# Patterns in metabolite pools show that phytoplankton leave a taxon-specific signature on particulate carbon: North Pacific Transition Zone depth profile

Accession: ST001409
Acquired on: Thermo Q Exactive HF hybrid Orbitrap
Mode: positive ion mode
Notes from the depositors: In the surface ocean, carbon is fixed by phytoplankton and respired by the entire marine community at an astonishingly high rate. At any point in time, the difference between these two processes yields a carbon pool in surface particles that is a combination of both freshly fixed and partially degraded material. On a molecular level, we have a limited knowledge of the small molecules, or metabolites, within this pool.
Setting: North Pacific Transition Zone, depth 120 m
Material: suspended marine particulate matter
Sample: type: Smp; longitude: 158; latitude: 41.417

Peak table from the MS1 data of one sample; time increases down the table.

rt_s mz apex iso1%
793 182.077 6.4e4 -
793 318.112 5.6e4 -
793 181.048 4.4e4 -
793 86.097 3.8e4 -
793 223.057 3.2e4 -
795 165.102 4.0e4 -
796 199.998 3.9e4 -
796 123.007 3.1e4 -
797 227.515 4.1e4 -
797 458.883 3.5e4 -
797 150.091 3.1e4 -
797 523.894 3.0e4 -
800 142.048 4.8e4 -
800 401.247 4.2e4 -
800 175.098 3.4e4 -
800 82.066 3.3e4 -
800 279.019 3.2e4 -
800 710.880 3.1e4 -
800 119.069 3.1e4 -
800 288.974 3.0e4 -
801 193.063 7.5e4 -
801 256.263 4.2e4 -
801 416.977 3.1e4 -
801 111.039 3.1e4 -
802 120.102 3.3e4 -
803 173.031 2.0e5 -
803 143.067 1.2e5 -
803 223.096 3.5e4 -
803 95.049 3.2e4 -
803 271.974 3.2e4 -
803 150.112 3.1e4 -
804 277.053 8.0e4 -
804 127.025 5.3e4 -
805 166.082 8.5e4 -
805 126.076 4.9e4 -
805 710.879 4.2e4 -
805 142.071 3.9e4 -
805 191.093 3.4e4 -
806 232.119 3.5e4 -
807 163.526 5.3e4 -
807 456.959 3.5e4 -
807 370.234 3.0e4 -
807 333.082 3.0e4 -
808 115.060 8.6e4 -
808 213.094 5.4e4 -
808 190.050 3.8e4 -
808 183.994 3.3e4 -
809 104.107 9.2e4 -
809 105.954 8.6e4 -
809 284.988 7.3e4 -
809 232.984 3.5e4 -
809 175.087 3.3e4 -
809 137.056 3.1e4 -
810 142.002 5.4e4 -
810 140.056 3.8e4 -
810 223.987 3.4e4 -
810 169.097 3.0e4 -
811 733.853 3.9e4 -
811 152.070 3.0e4 -
812 712.879 4.4e4 -
812 123.007 3.2e4 -
813 86.097 3.4e4 -
814 139.050 3.5e4 -
814 148.060 3.1e4 -
815 503.912 5.6e4 -
815 139.028 5.0e4 -
817 373.962 3.6e4 -
817 326.925 3.1e4 -
818 122.689 3.9e4 -
818 180.113 3.4e4 -
818 289.000 3.1e4 -
818 333.027 3.0e4 -
819 314.908 3.0e4 -
819 496.917 3.0e4 -
819 115.059 8.9e4 -
819 123.393 3.6e4 -
819 455.962 3.1e4 -
820 167.046 2.0e5 -
820 83.015 1.3e5 -
820 231.983 1.2e5 -
820 182.023 8.7e4 -
820 501.914 8.1e4 -
820 138.091 3.8e4 -
820 480.940 3.3e4 -
820 225.038 3.2e4 -
820 121.966 3.0e4 -
821 181.082 6.4e4 -
821 208.074 4.0e4 -
821 189.062 4.0e4 -
821 312.016 3.0e4 -
822 165.008 8.5e4 -
822 158.027 3.8e4 -
822 316.995 3.0e4 -
822 85.040 3.0e4 -
822 199.998 3.0e4 -
822 198.124 3.0e4 -
824 193.108 3.1e4 -
825 397.971 7.7e4 -
825 160.012 3.8e4 -
825 122.097 3.8e4 -
826 202.040 7.4e4 -
826 143.011 7.3e4 -
826 242.987 3.5e4 -
826 153.102 3.2e4 -
826 223.021 3.0e4 -
827 414.990 5.3e4 -
827 126.077 4.3e4 -
827 384.221 3.4e4 -
827 817.822 3.4e4 -
828 308.990 4.9e4 -
828 270.279 4.0e4 -
828 333.026 3.3e4 -
828 155.107 3.2e4 -
828 124.112 3.0e4 -
828 213.094 4.6e4 -
828 710.879 3.1e4 -
828 119.084 3.0e4 -
829 353.981 3.7e4 -
829 114.055 3.2e4 -
829 206.077 3.0e4 -
830 540.211 7.1e4 -
830 167.061 7.1e4 -
830 240.998 6.7e4 -
830 134.118 3.7e4 -
830 142.098 3.6e4 -
830 144.102 3.5e4 -
830 370.234 3.1e4 -
831 356.938 5.1e4 -
831 124.004 4.2e4 -
831 155.082 3.0e4 -
832 74.531 4.8e4 -
832 170.118 4.0e4 -
832 150.051 3.6e4 -
832 85.040 3.1e4 -
833 500.949 5.9e4 -
833 63.058 4.9e4 -
833 181.047 4.9e4 -
833 267.976 3.8e4 -
833 134.071 3.6e4 -
833 190.050 3.4e4 -
834 115.059 8.9e4 -
834 313.143 5.3e4 -
834 370.991 3.5e4 -
835 280.999 5.1e4 -
835 502.915 4.9e4 -
835 227.518 4.6e4 -
835 228.019 3.7e4 -
835 135.102 3.6e4 -
835 147.076 3.4e4 -
836 352.980 8.6e4 -
839 353.981 3.5e4 -
840 237.987 9.9e4 -
840 197.995 3.9e4 -
840 223.052 3.4e4 -
840 183.994 3.2e4 -
841 208.039 4.4e4 -
841 223.096 3.3e4 -
841 120.102 3.3e4 -
841 167.082 3.2e4 -
841 271.974 3.1e4 -
842 164.611 4.3e4 -
842 139.028 4.2e4 -
842 123.393 3.4e4 -
843 480.940 3.4e4 -
843 91.095 3.3e4 -
843 117.102 3.1e4 -
844 87.092 4.3e4 -
845 122.006 2.1e5 -
845 116.118 1.2e5 -
845 628.909 4.7e4 -
845 167.007 4.6e4 -
845 181.108 3.8e4 -
845 175.098 3.0e4 -
846 238.988 5.1e4 -
846 190.098 3.4e4 -
846 145.076 3.3e4 -
847 91.030 3.7e4 -
847 274.274 3.6e4 -
847 74.033 3.4e4 -
847 545.940 3.3e4 -
847 142.123 3.0e4 -
848 458.883 3.5e4 -
851 115.060 7.6e4 -
851 650.884 3.7e4 -
852 213.094 3.9e4 -
852 123.007 3.6e4 -
852 333.081 3.6e4 -
852 370.234 3.3e4 -
852 201.044 3.0e4 -
853 416.978 4.0e4 -
854 125.020 6.5e4 -
854 86.097 3.4e4 -
855 140.004 1.9e5 -
855 544.939 7.3e4 -
855 648.885 5.5e4 -
855 144.052 4.8e4 -
855 223.987 4.5e4 -
856 328.978 5.9e4 -
856 239.985 4.7e4 -
856 627.911 3.9e4 -
856 136.076 3.4e4 -
856 107.061 3.4e4 -
856 413.997 3.3e4 -
857 315.999 6.8e4 -
857 227.514 4.5e4 -
857 233.980 4.2e4 -
857 199.006 1.1e5 -
857 326.925 3.8e4 -
857 232.984 3.4e4 -
858 181.051 7.9e4 -
858 232.119 4.1e4 -
858 316.995 3.8e4 -
858 731.852 3.7e4 66
858 150.066 3.0e4 -
859 208.074 3.7e4 -
860 284.295 4.0e4 -
860 164.178 3.2e4 -
860 178.097 3.2e4 -
861 155.982 1.2e5 -
861 75.056 1.2e5 -
861 163.033 9.4e4 -
861 118.035 5.6e4 -
861 187.999 3.5e4 -
861 127.062 3.2e4 -
861 139.050 3.1e4 -
861 256.263 3.1e4 -
862 84.012 1.4e5 -
862 140.067 1.2e5 -
862 279.001 9.8e4 -
862 158.015 9.7e4 -
862 103.087 9.6e4 -
862 182.024 8.0e4 -
862 649.883 6.0e4 -
862 184.057 5.6e4 -
862 85.077 5.4e4 -
862 142.048 5.3e4 -
862 234.077 3.2e4 -
862 140.056 3.0e4 -
863 150.103 4.4e4 -
863 134.071 3.6e4 -
863 456.959 3.1e4 -
863 711.881 3.0e4 -
863 156.138 3.0e4 -
864 312.910 5.8e4 -
864 369.050 5.6e4 -
864 280.002 4.7e4 -
864 221.897 4.5e4 -
864 88.051 3.4e4 -
865 142.054 1.9e5 -
865 221.023 7.9e4 -
865 183.073 6.2e4 -
865 203.150 4.0e4 -
865 193.108 3.2e4 -
865 222.149 3.0e4 -
866 167.013 7.8e4 -
866 157.097 3.9e4 -
866 140.021 1.2e5 -
866 224.037 8.7e4 -
868 286.001 2.1e5 -
868 327.993 1.5e5 -
868 224.979 1.5e5 -
868 126.078 4.7e4 -
868 115.095 4.3e4 -
868 134.118 3.8e4 -
868 108.081 3.7e4 -
868 130.098 3.4e4 -
868 153.102 3.1e4 -
869 223.023 6.7e4 -
869 322.935 4.7e4 -
869 244.975 3.8e4 -
869 162.103 3.7e4 -
869 95.086 3.7e4 -
869 161.096 3.5e4 -
869 284.295 3.5e4 -
869 195.088 3.5e4 -
869 121.966 3.5e4 -
870 444.867 1.3e5 -
870 213.094 6.4e4 -
870 194.887 5.5e4 -
870 167.154 3.9e4 -
870 115.123 3.7e4 -
870 82.053 3.6e4 -
870 192.138 3.4e4 -
871 598.893 1.1e5 -
871 597.959 9.0e4 -
871 685.827 7.8e4 -
871 713.888 7.5e4 -
871 84.058 7.3e4 -
871 263.054 6.3e4 -
871 538.892 3.8e4 -
871 292.047 3.6e4 -
871 119.084 3.0e4 -
872 880.988 8.5e4 -
872 335.964 7.3e4 -
872 644.458 5.2e4 -
872 179.126 4.1e4 -
872 120.102 3.7e4 -
873 134.025 2.0e5 -
873 498.863 9.2e4 -
873 760.451 9.1e4 -
873 514.894 6.4e4 -
873 261.997 6.1e4 -
873 136.022 5.8e4 -
873 692.967 5.5e4 -
874 116.001 1.9e5 -
874 628.886 1.1e5 -
874 321.984 9.0e4 -
875 115.059 1.6e5 -
875 611.860 1.5e5 -
875 824.489 9.4e4 -
875 456.884 9.3e4 -
875 374.932 8.6e4 -
875 826.884 8.6e4 -
875 367.007 6.7e4 -
875 278.968 6.1e4 -
875 876.443 6.1e4 -
875 279.019 6.0e4 -
875 874.946 5.2e4 -
875 252.013 4.9e4 -
875 651.000 4.4e4 -
875 613.856 3.4e4 -
875 626.889 2.1e5 -
875 370.939 2.0e5 -
875 596.996 1.9e5 -
875 690.971 1.8e5 -
875 585.860 1.7e5 -
875 816.948 1.6e5 71
875 535.506 1.3e5 43
875 683.830 1.3e5 32
875 874.446 1.3e5 -
875 678.887 1.3e5 -
875 295.988 1.2e5 -
875 537.892 1.2e5 -
875 765.994 1.1e5 -
875 462.979 1.1e5 -
875 536.896 9.8e4 -
875 111.039 9.7e4 -
875 482.002 8.3e4 -
875 625.840 8.0e4 -
875 724.856 7.7e4 -
875 163.133 6.2e4 -
875 570.834 6.1e4 -
875 680.884 5.5e4 -
875 409.932 5.3e4 -
875 708.497 5.2e4 -
875 665.839 4.9e4 -
875 593.503 3.3e4 -
876 711.991 1.7e5 -
876 701.955 9.7e4 60
876 568.836 9.4e4 -
876 881.985 5.9e4 -
876 667.837 4.0e4 -
877 759.452 1.1e5 -
877 563.893 9.5e4 -
877 82.538 8.9e4 -
877 823.491 8.7e4 -
877 95.047 7.3e4 -
877 60.082 5.5e4 -
877 85.085 4.4e4 -
878 103.051 1.8e5 -
878 817.848 1.1e5 -
878 95.546 7.6e4 -
878 347.984 5.9e4 -
878 701.904 5.0e4 -
878 179.981 4.6e4 -
879 875.444 1.2e5 -
879 94.544 1.2e5 -
879 369.943 9.9e4 -
879 279.961 8.6e4 -
879 458.883 7.8e4 -
879 586.863 6.3e4 -
879 324.846 6.0e4 -
879 703.854 5.7e4 -
879 657.830 5.4e4 -
879 134.032 4.4e4 -
879 252.021 4.2e4 -
879 630.883 4.1e4 -
879 153.091 3.8e4 -
879 279.159 3.3e4 -
879 356.938 3.3e4 -
879 115.123 3.3e4 -
880 227.517 7.0e4 -
880 310.952 5.5e4 -
880 449.900 5.2e4 -
880 565.889 4.6e4 -
880 266.006 4.2e4 -
880 818.448 4.1e4 -
880 509.952 3.9e4 -
881 815.851 1.5e5 47
881 252.964 1.4e5 -
881 587.860 9.4e4 -
881 367.971 9.1e4 -
881 815.897 4.4e4 -
881 366.010 3.9e4 -
882 701.857 9.5e4 -
882 826.985 8.5e4 -
882 232.999 8.3e4 -
882 83.015 4.9e4 -
882 249.185 4.4e4 -
883 122.547 1.9e5 -
